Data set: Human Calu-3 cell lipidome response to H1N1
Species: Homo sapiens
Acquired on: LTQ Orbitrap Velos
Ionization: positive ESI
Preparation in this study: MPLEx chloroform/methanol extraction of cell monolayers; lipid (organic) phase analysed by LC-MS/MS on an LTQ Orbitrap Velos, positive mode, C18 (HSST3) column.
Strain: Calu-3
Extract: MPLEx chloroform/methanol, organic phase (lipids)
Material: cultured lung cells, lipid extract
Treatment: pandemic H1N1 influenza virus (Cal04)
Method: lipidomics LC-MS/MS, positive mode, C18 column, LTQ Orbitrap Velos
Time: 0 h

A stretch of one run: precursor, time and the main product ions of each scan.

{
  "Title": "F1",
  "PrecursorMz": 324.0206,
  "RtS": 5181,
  "peakList": {"263.9492": 999, "264.9908": 531, "266.1659": 42, "305.2064": 92, "306.2117": 245, "307.3095": 56}
}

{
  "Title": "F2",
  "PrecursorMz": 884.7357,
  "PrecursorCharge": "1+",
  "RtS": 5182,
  "peakList": {"184.0156": 999, "504.3704": 95, "506.2742": 101, "602.5458": 103, "628.3768": 110, "629.7999": 56, "697.3431": 80, "714.8973": 58, "752.7241": 68, "754.0522": 58, "787.2910": 63, "799.7922": 185, "821.4351": 56, "824.6631": 160, "825.7921": 147, "829.3679": 70, "841.8463": 61, "843.2546": 74, "862.1931": 65, "866.5115": 535, "867.4890": 291, "875.9553": 66}
}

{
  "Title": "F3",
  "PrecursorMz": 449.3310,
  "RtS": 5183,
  "peakList": {"94.9262": 103, "109.0998": 154, "116.8976": 142, "123.1154": 160, "137.9989": 211, "144.8421": 148, "149.0203": 160, "161.9977": 143, "175.2178": 138, "179.0243": 673, "224.9759": 350, "264.9796": 348, "265.9984": 203, "266.9835": 999, "267.0080": 203, "297.1004": 142, "304.9414": 378, "377.3880": 142}
}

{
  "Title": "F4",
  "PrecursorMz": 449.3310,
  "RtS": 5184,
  "peakList": {"138.0603": 69, "179.1449": 187, "222.0547": 55, "290.3142": 64, "291.2492": 154, "308.2625": 59, "350.3432": 58, "361.3748": 83, "367.2700": 66, "369.3468": 63, "375.3734": 57, "389.2642": 804, "390.1628": 133, "391.0517": 506, "391.8632": 214, "393.0263": 63, "407.0994": 122, "408.2669": 71, "428.3127": 68, "430.7235": 67, "431.3994": 999, "432.3795": 376}
}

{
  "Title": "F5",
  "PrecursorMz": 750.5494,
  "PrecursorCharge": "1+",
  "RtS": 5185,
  "peakList": {"184.0705": 999, "185.0742": 231, "316.9006": 48, "398.9896": 218, "399.9918": 217, "400.9911": 479}
}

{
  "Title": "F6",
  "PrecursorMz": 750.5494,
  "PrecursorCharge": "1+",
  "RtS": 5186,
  "peakList": {"184.1072": 647, "361.3158": 169, "364.3648": 356, "365.7626": 140, "387.2338": 232, "390.4094": 184, "665.2598": 231, "666.4120": 144, "672.2145": 132, "687.0345": 245, "687.8024": 167, "690.1348": 565, "691.3629": 304, "692.0927": 901, "692.9801": 738, "706.5819": 140, "707.3948": 138, "715.4388": 279, "731.7185": 173, "732.5037": 999, "733.4139": 428, "734.2605": 156}
}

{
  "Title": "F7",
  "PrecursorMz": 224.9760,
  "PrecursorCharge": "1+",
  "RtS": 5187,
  "peakList": {"124.0607": 137, "141.1315": 93, "141.9831": 96, "164.1115": 67, "179.0315": 541, "182.0535": 304, "183.2188": 315, "197.1771": 93, "207.1065": 999, "208.1385": 616, "210.9353": 61}
}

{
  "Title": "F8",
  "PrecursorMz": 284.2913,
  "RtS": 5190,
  "peakList": {"173.1963": 56, "178.1925": 68, "193.1749": 194, "196.1298": 86, "198.1244": 173, "207.2190": 73, "210.0327": 120, "211.9062": 95, "221.0208": 63, "223.1906": 50, "224.2132": 312, "225.1915": 75, "237.2907": 65, "242.1300": 195, "242.9455": 207, "249.1711": 63, "252.3126": 68, "256.2279": 208, "266.0893": 999, "267.0905": 732, "268.2045": 50, "275.9574": 188}
}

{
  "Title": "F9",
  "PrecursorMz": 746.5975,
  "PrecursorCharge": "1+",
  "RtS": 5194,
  "peakList": {"184.0420": 999, "547.4417": 242, "605.5713": 392, "683.3027": 43, "686.3196": 146, "687.4291": 74, "689.0067": 58, "702.2123": 42, "727.8262": 127, "728.8176": 212, "729.6805": 273}
}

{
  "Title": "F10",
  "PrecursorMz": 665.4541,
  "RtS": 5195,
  "peakList": {"133.0841": 90, "309.2745": 57, "311.2913": 67, "440.2014": 46, "441.2007": 45, "495.2576": 107, "496.2617": 471, "497.2650": 660, "548.8597": 142, "551.3268": 52, "552.3229": 405, "553.3262": 999, "566.8695": 66, "608.3851": 115, "609.3890": 477}
}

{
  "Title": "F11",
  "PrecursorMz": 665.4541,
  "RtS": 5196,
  "peakList": {"552.4727": 59, "553.3781": 96, "607.0460": 110, "608.4360": 199, "609.4154": 999, "647.4915": 115, "648.5458": 88}
}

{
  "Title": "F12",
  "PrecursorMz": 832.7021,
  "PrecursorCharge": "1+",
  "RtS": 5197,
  "peakList": {"184.0002": 999, "185.0575": 74, "355.1667": 76, "472.5579": 43, "491.2110": 46, "561.7147": 53, "594.6655": 43, "720.6030": 50, "744.6824": 56, "772.5618": 107, "774.3654": 50, "814.5342": 151, "815.6117": 106, "824.1309": 43}
}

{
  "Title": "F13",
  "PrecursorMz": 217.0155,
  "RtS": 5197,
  "peakList": {"95.0597": 24, "98.9742": 21, "111.0428": 112, "114.0901": 124, "115.0491": 30, "115.9225": 83, "123.0903": 25, "147.1143": 22, "155.0682": 415, "157.0946": 58, "157.9328": 286, "158.0098": 26, "158.9455": 357, "159.1145": 21, "173.0787": 225, "175.1099": 22, "175.9835": 44, "176.0133": 23, "177.0064": 57, "187.0015": 22, "199.0948": 34, "217.0152": 999}
}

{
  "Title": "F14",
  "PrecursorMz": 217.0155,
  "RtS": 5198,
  "peakList": {"109.0016": 40, "119.1088": 79, "129.0231": 50, "144.9459": 164, "147.1002": 87, "155.0971": 497, "156.1021": 50, "157.0627": 999, "157.9161": 120, "173.0981": 339, "174.9362": 82, "175.9173": 345, "181.0432": 80, "189.0079": 50, "199.2018": 362}
}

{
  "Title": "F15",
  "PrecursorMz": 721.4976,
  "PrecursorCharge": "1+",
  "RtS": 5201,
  "peakList": {"184.0201": 999, "185.0656": 162, "397.2602": 83, "437.1724": 91, "511.4333": 88, "537.6105": 118, "594.5621": 279, "595.6400": 97, "615.6080": 124, "636.3535": 125, "637.4564": 84, "661.3882": 613, "662.3864": 121, "663.2310": 265, "677.2312": 148, "678.6127": 128, "679.4666": 92, "685.3672": 193, "702.8329": 240, "703.6117": 894, "704.5652": 285, "711.7417": 124}
}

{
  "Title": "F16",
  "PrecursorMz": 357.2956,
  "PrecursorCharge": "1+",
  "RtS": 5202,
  "peakList": {"115.0374": 999, "123.0776": 90, "195.0225": 77, "205.9635": 130, "222.9625": 94, "223.9962": 76, "224.9757": 150, "247.0217": 93, "266.9961": 209, "269.0007": 100, "269.1314": 89, "273.9711": 115, "283.1111": 104, "286.8908": 106, "287.0026": 467, "296.9169": 151, "314.9221": 204, "315.0061": 170, "317.0112": 81, "332.9301": 144, "339.2246": 145, "357.2926": 220}
}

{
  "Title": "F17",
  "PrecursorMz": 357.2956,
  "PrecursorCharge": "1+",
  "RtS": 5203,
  "peakList": {"115.0134": 302, "133.0468": 97, "209.0667": 75, "213.1219": 71, "227.2133": 75, "245.0735": 999, "265.1810": 95, "269.1145": 98, "283.2474": 132, "297.0163": 324, "298.0849": 90, "299.2074": 88, "300.1204": 62, "311.2956": 82, "313.0835": 52, "315.1657": 208, "315.8973": 68, "321.2463": 101, "329.3587": 127, "339.2871": 795, "340.1624": 183, "348.7490": 90}
}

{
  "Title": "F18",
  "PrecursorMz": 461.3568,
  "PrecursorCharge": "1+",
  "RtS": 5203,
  "peakList": {"95.0840": 61, "97.0995": 46, "109.0995": 59, "121.0999": 51, "123.0793": 48, "123.1154": 43, "137.9984": 215, "149.0211": 338, "161.9981": 41, "179.0239": 118, "222.9731": 999, "223.9747": 302, "224.9760": 247, "401.2465": 55}
}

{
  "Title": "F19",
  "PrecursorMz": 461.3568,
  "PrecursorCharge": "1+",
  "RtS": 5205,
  "peakList": {"99.0488": 75, "141.1533": 170, "155.2032": 132, "289.1284": 381, "303.2380": 335, "307.3715": 198, "321.1957": 129, "375.9559": 76, "387.2286": 102, "396.4794": 77, "400.4430": 140, "401.1961": 492, "403.2787": 543, "415.3603": 85, "419.2520": 139, "420.1783": 78, "425.3577": 95, "443.2480": 999, "444.2863": 343, "452.2723": 120, "453.2079": 105, "459.1057": 94}
}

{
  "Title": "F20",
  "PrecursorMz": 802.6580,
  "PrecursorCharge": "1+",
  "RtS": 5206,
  "peakList": {"183.9834": 999, "414.3772": 79, "523.1562": 56, "530.5145": 55, "537.3831": 50, "546.4105": 72, "559.9591": 135, "574.6145": 96, "615.8755": 63, "621.4160": 47, "642.3334": 69, "643.6073": 64, "670.4113": 92, "691.2568": 55, "739.3990": 58, "742.7167": 257, "744.4292": 121, "745.3411": 68, "764.7583": 47, "766.3796": 64, "784.3074": 185, "785.2157": 232}
}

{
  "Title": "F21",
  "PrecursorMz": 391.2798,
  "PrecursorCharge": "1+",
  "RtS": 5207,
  "peakList": {"71.0645": 67, "113.0800": 258, "148.9392": 897, "166.9783": 198, "260.9735": 225, "279.0993": 999, "373.2699": 72}
}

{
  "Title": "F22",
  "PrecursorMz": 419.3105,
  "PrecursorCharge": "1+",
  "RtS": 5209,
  "peakList": {"91.0870": 55, "95.0839": 79, "109.1000": 92, "123.0788": 75, "123.1152": 60, "125.0792": 47, "135.0784": 273, "149.0212": 999, "195.0272": 51, "205.9655": 111, "207.9647": 64, "222.9662": 72, "225.2378": 61, "242.2000": 49, "266.9839": 53, "275.9690": 159, "318.9628": 114, "359.0454": 70, "360.8346": 388, "361.1675": 88, "389.7300": 50, "401.2475": 60}
}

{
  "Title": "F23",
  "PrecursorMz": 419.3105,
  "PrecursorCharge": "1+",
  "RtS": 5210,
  "peakList": {"127.0890": 446, "149.0155": 161, "275.1007": 999, "293.1512": 373, "359.1125": 195, "360.1620": 97, "361.2539": 132, "373.3100": 48, "383.3013": 50, "401.3134": 277, "402.2260": 122}
}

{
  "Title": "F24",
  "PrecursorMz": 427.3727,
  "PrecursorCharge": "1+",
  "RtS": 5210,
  "peakList": {"95.0841": 60, "101.0585": 642, "109.0997": 42, "111.0426": 999, "129.0530": 428, "139.1098": 47, "147.0624": 50, "181.0815": 47, "185.1150": 55, "203.1245": 48, "237.1063": 46, "295.1469": 49, "300.9459": 63, "312.9180": 146, "353.1881": 58}
}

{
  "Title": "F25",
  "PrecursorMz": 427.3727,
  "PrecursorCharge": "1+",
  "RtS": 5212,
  "peakList": {"129.0140": 115, "185.0523": 41, "269.1787": 999, "287.1930": 225, "315.3128": 95, "367.1193": 105, "369.1648": 46, "409.3031": 142, "410.3245": 55}
}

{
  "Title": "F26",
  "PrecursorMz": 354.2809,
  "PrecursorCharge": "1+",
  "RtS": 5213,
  "peakList": {"102.9974": 999, "175.0307": 664, "294.1295": 130, "295.0322": 47, "296.1950": 96, "308.1289": 69, "310.2117": 53, "312.1466": 87, "318.2766": 74, "336.2726": 324, "337.1898": 629}
}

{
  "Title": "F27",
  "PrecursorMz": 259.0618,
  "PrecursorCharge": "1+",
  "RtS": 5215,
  "peakList": {"91.1252": 83, "151.1977": 62, "156.9191": 210, "159.1129": 130, "163.0646": 44, "175.1309": 363, "185.1806": 83, "189.1854": 60, "195.9532": 45, "199.0985": 208, "201.1747": 247, "203.1457": 79, "213.2679": 171, "215.2172": 98, "215.9802": 52, "217.0839": 258, "223.2641": 83, "227.0932": 64, "231.0931": 76, "240.2416": 248, "241.1474": 999, "242.2322": 493}
}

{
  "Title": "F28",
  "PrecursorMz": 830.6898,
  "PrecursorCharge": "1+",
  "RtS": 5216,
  "peakList": {"184.0304": 999, "573.5940": 54, "574.9979": 53, "745.1945": 51, "770.5336": 103, "772.8911": 63, "793.9595": 42, "812.6792": 297, "813.5538": 107, "814.3453": 44}
}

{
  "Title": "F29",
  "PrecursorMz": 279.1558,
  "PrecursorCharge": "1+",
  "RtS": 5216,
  "peakList": {"95.0844": 423, "109.0997": 235, "121.0995": 229, "123.0787": 215, "123.0903": 160, "123.1154": 191, "135.1150": 172, "137.1304": 140, "149.0213": 999, "182.9894": 178, "201.0435": 425, "205.9711": 316, "206.9695": 384, "207.9724": 355, "218.9047": 296, "219.0371": 681, "222.9732": 275, "223.9742": 148, "224.9748": 165, "236.9995": 258, "261.1598": 232, "261.2126": 146}
}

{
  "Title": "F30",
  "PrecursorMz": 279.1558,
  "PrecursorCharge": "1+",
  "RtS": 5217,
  "peakList": {"135.0881": 109, "149.1063": 420, "167.0168": 155, "169.1391": 240, "173.1801": 69, "179.1256": 95, "181.0389": 55, "191.0793": 129, "195.1118": 117, "205.0958": 746, "208.8426": 61, "219.1385": 237, "221.0172": 163, "231.0939": 76, "233.1066": 133, "236.1822": 154, "237.1709": 156, "243.1974": 379, "250.0354": 192, "251.2614": 73, "261.1485": 999, "262.2502": 96}
}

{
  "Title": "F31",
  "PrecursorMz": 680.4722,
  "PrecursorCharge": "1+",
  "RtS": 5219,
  "peakList": {"519.4305": 98, "554.9522": 73, "578.3995": 96, "580.8705": 125, "584.5784": 124, "595.1046": 180, "603.5895": 83, "606.2853": 88, "616.4341": 69, "620.3372": 304, "621.3981": 109, "622.1459": 243, "623.3296": 152, "624.4544": 504, "627.1962": 90, "638.2957": 72, "644.6424": 131, "645.5361": 132, "657.4984": 68, "662.5029": 999, "663.4934": 707, "671.2924": 97}
}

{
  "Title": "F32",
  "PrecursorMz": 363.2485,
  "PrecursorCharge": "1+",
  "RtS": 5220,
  "peakList": {"99.0518": 256, "149.0396": 186, "247.0579": 999, "265.2202": 184, "278.0025": 45, "303.0109": 405, "304.1725": 70, "305.1052": 290, "307.1354": 98, "317.1766": 93, "319.1957": 55, "321.0870": 57, "345.2913": 496, "346.2417": 190}
}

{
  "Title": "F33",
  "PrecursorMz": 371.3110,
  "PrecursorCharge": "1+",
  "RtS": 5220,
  "peakList": {"95.0844": 52, "101.0585": 254, "104.9911": 210, "106.0848": 119, "109.1005": 46, "111.0426": 567, "116.9666": 186, "129.0529": 574, "133.0840": 194, "147.0633": 84, "195.0333": 999, "266.9962": 67, "268.2609": 154, "268.9465": 77, "285.0059": 340, "285.9025": 139, "328.8959": 41, "329.0026": 67, "329.0814": 56, "355.0666": 151}
}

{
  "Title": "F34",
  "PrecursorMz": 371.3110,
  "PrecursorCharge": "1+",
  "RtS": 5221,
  "peakList": {"129.0681": 261, "146.9844": 229, "241.0444": 278, "259.1447": 999, "311.1339": 72, "329.0583": 43, "353.2572": 174, "354.3857": 126, "355.0981": 514}
}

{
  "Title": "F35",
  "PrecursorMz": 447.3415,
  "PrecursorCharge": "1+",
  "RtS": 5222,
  "peakList": {"149.0212": 999, "188.0045": 41, "205.9627": 45, "206.9612": 62, "207.9619": 90, "264.9809": 51, "266.0017": 51, "302.9433": 51, "388.9197": 40}
}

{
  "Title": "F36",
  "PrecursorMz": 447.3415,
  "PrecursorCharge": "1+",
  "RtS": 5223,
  "peakList": {"85.1224": 131, "99.1140": 89, "141.0547": 599, "149.0049": 71, "289.1422": 999, "307.2465": 300, "387.2303": 74, "389.1385": 58, "429.3497": 234, "430.2731": 55, "431.0720": 48}
}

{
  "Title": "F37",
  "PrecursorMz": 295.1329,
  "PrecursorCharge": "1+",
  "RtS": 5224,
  "peakList": {"95.0846": 464, "109.0998": 579, "116.9666": 283, "121.0997": 254, "123.0787": 270, "123.1152": 315, "137.0941": 278, "137.9984": 677, "149.1306": 231, "179.0246": 999, "193.0287": 346, "207.0961": 382, "207.9725": 318, "208.9827": 268, "222.9733": 401, "224.9754": 376, "225.0388": 247, "237.0528": 296, "251.9852": 335, "277.1321": 245, "277.1587": 305, "277.1986": 507}
}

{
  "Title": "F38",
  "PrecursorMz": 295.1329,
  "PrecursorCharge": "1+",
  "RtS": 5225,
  "peakList": {"157.0491": 110, "159.0869": 50, "161.1141": 41, "179.1228": 160, "221.1482": 47, "226.0571": 50, "235.0824": 246, "237.0504": 263, "239.1844": 57, "241.2754": 45, "249.1217": 120, "259.2075": 126, "277.1386": 999, "278.1116": 201}
}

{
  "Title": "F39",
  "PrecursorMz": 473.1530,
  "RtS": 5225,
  "peakList": {"103.0740": 73, "116.9663": 96, "195.0332": 631, "217.0403": 97, "237.0794": 469, "305.0896": 42, "320.9628": 99, "361.1516": 394, "363.1649": 41, "417.2135": 999, "464.9525": 51}
}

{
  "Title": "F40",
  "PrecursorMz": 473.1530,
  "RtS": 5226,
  "peakList": {"237.0798": 327, "339.2466": 43, "363.1243": 53, "385.2799": 76, "388.2214": 66, "389.0847": 63, "409.8307": 81, "413.1276": 167, "414.7273": 232, "417.2147": 999, "417.9397": 44, "427.4075": 50, "429.1389": 57, "444.7324": 47, "454.6696": 197, "455.4043": 175, "456.1717": 115, "463.8144": 52}
}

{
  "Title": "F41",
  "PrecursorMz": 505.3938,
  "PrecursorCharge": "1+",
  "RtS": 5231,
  "peakList": {"253.1536": 70, "401.8672": 56, "405.2558": 65, "408.3936": 60, "416.8319": 95, "420.7322": 93, "423.1223": 84, "425.3496": 70, "431.5154": 72, "444.2237": 66, "445.2948": 395, "446.1555": 129, "447.2491": 370, "461.3218": 59, "463.0125": 52, "469.4833": 106, "470.3703": 66, "477.8010": 69, "487.4048": 999, "488.3833": 599, "489.1428": 85, "496.6855": 462}
}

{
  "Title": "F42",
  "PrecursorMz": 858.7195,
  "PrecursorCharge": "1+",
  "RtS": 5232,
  "peakList": {"184.0027": 999, "602.4590": 56, "796.9475": 57, "798.5315": 66, "799.6212": 59, "800.8198": 60, "840.5116": 135, "841.5728": 149}
}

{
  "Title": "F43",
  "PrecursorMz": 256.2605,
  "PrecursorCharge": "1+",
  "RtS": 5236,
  "peakList": {"137.0471": 44, "154.1764": 53, "156.0691": 100, "168.1800": 46, "171.0893": 58, "179.1702": 69, "180.0132": 53, "193.0947": 56, "194.2301": 91, "196.0380": 454, "197.0422": 53, "198.1922": 229, "200.0757": 66, "209.2628": 45, "212.1185": 55, "213.0776": 137, "214.0599": 143, "220.1570": 211, "221.1783": 59, "238.1335": 999, "239.1584": 616, "240.2014": 90}
}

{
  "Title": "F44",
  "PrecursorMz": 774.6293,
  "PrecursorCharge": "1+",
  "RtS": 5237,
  "peakList": {"183.9903": 999, "410.3706": 44, "574.7047": 44, "610.8162": 41, "716.8658": 71, "730.4196": 55, "731.5002": 88, "756.6581": 159, "757.5153": 153}
}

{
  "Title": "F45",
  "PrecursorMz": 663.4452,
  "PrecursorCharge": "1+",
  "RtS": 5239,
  "peakList": {"439.1970": 129, "495.2590": 999, "551.3203": 676, "607.3821": 185}
}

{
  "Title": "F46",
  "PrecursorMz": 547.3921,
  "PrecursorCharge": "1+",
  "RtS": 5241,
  "peakList": {"133.0840": 93, "193.0101": 150, "263.0151": 100, "305.1338": 999, "467.2125": 47}
}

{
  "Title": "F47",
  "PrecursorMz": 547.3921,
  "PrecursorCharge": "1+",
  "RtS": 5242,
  "peakList": {"305.0805": 999, "323.0937": 210, "417.0940": 85, "435.2189": 521, "487.2678": 102, "489.4396": 65, "529.3621": 303, "530.3828": 382}
}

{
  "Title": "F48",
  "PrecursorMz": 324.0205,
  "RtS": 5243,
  "peakList": {"263.9292": 999, "264.9210": 533, "306.2853": 299, "307.1628": 66}
}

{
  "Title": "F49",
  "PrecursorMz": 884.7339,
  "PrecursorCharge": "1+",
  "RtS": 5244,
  "peakList": {"183.9556": 999, "543.7124": 68, "601.5310": 50, "616.3757": 94, "618.5856": 53, "675.0747": 54, "699.0494": 56, "715.1382": 74, "772.8136": 68, "799.4087": 56, "804.4877": 66, "822.9600": 90, "824.7158": 200, "826.6560": 103, "840.4081": 51, "843.3370": 51, "848.5826": 52, "858.1401": 52, "865.4702": 71, "866.2279": 122, "866.8674": 309, "867.5690": 182}
}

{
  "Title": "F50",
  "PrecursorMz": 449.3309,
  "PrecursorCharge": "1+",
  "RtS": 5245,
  "peakList": {"95.0860": 174, "107.9872": 208, "109.0996": 226, "116.8577": 152, "133.1143": 162, "137.9988": 399, "179.0242": 736, "195.0270": 204, "212.8701": 192, "222.9672": 175, "223.9901": 210, "224.9754": 999, "263.9985": 309, "264.9801": 446, "266.0024": 263, "266.9826": 949, "267.0054": 262, "304.9418": 724, "391.2218": 197}
}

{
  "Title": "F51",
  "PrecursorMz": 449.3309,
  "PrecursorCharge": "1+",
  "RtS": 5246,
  "peakList": {"142.1137": 108, "179.0087": 120, "267.2423": 57, "289.1259": 56, "290.1767": 163, "291.1381": 110, "317.2936": 58, "335.1959": 91, "337.2990": 115, "349.2681": 86, "361.3048": 148, "364.0735": 103, "389.1369": 543, "390.9793": 321, "392.0201": 79, "405.1978": 107, "406.0320": 111, "407.1570": 185, "431.2870": 999, "432.2392": 318, "433.2349": 81, "440.1375": 57}
}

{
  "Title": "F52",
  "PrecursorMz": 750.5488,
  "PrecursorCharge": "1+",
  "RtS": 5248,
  "peakList": {"184.0708": 999, "185.0744": 171, "186.0757": 57, "316.8986": 46, "387.2846": 50, "398.9896": 178, "399.9905": 162, "400.9914": 470}
}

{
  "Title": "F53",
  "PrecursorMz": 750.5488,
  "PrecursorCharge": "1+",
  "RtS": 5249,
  "peakList": {"184.0835": 326, "185.0049": 96, "364.4088": 118, "387.3189": 278, "390.3642": 375, "532.4047": 104, "591.4626": 116, "652.7684": 170, "665.4662": 262, "666.4935": 182, "673.4510": 136, "687.3201": 209, "689.8119": 104, "690.5447": 356, "691.9956": 999, "692.9423": 557, "705.6866": 102, "706.6387": 170, "708.6938": 140, "714.4917": 280, "732.4387": 662, "733.5338": 550}
}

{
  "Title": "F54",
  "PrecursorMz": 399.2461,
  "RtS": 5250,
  "peakList": {"95.0846": 70, "98.9829": 203, "101.0586": 139, "101.0949": 168, "111.0426": 265, "124.9982": 84, "129.0529": 155, "143.0085": 265, "195.0960": 53, "199.0700": 999, "213.0511": 192, "267.1151": 81, "298.9019": 61, "299.1576": 149, "299.8994": 51, "312.8808": 315, "313.8826": 225, "314.8969": 748, "315.8978": 506, "325.1565": 94, "381.2084": 47, "381.3099": 85}
}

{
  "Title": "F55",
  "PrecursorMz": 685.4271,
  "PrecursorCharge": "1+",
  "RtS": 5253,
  "peakList": {"341.0871": 137, "342.0822": 102, "355.1640": 133, "356.0681": 120, "429.0521": 733, "430.0647": 999, "455.1555": 78, "468.3443": 64, "550.3505": 59, "565.9020": 109, "600.2036": 144, "606.5959": 65, "625.2937": 330, "626.2690": 54, "627.2746": 222, "641.9802": 100, "649.2766": 158, "653.4945": 58, "667.0106": 342, "667.6569": 615, "668.6609": 97, "676.3201": 110}
}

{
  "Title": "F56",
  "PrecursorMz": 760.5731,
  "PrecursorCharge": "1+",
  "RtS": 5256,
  "peakList": {"183.9802": 999, "281.0559": 46, "283.1175": 62, "503.4536": 41, "504.2425": 65, "505.0933": 163, "547.3179": 127, "675.2096": 76, "676.2311": 47, "697.3068": 45, "700.5293": 97, "701.9351": 73, "703.0127": 96, "742.3970": 204, "743.4663": 233, "751.6918": 69}
}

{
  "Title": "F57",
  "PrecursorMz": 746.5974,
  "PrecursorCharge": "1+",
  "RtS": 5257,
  "peakList": {"184.0143": 999, "547.3372": 250, "605.6223": 221, "686.3497": 107, "687.7073": 99, "703.3491": 101, "727.6333": 61, "728.5421": 198, "729.6433": 257, "746.6000": 346}
}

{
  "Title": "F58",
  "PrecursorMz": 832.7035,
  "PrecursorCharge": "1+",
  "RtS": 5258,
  "peakList": {"184.1151": 999, "185.0973": 111, "186.0668": 59, "326.3139": 46, "355.1238": 41, "420.4420": 41, "429.0530": 42, "575.8531": 97, "577.1959": 80, "672.7814": 59, "730.2461": 43, "743.8112": 41, "747.4323": 74, "772.4873": 118, "773.6077": 124, "774.8168": 108, "786.6119": 42, "791.5493": 40, "795.7433": 41, "814.6758": 393, "815.7288": 146}
}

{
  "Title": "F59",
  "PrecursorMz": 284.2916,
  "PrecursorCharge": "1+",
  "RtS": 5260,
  "peakList": {"70.0061": 84, "115.0503": 62, "122.0875": 79, "139.9441": 61, "158.8118": 99, "163.1136": 138, "174.0802": 93, "178.1102": 61, "213.2094": 77, "216.0168": 114, "219.2516": 51, "224.1324": 679, "225.2401": 277, "226.2242": 115, "228.2232": 139, "238.1520": 79, "239.1642": 230, "242.1937": 49, "248.1970": 190, "266.2454": 999, "267.2387": 623, "269.1665": 66}
}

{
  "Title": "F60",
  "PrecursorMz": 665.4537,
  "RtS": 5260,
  "peakList": {"133.0840": 80, "205.9616": 47, "309.2750": 74, "311.2892": 89, "495.2591": 56, "496.2627": 438, "497.2657": 565, "548.8599": 196, "551.3192": 43, "552.3237": 443, "553.3265": 999, "566.8740": 43, "608.3893": 99, "609.3895": 570}
}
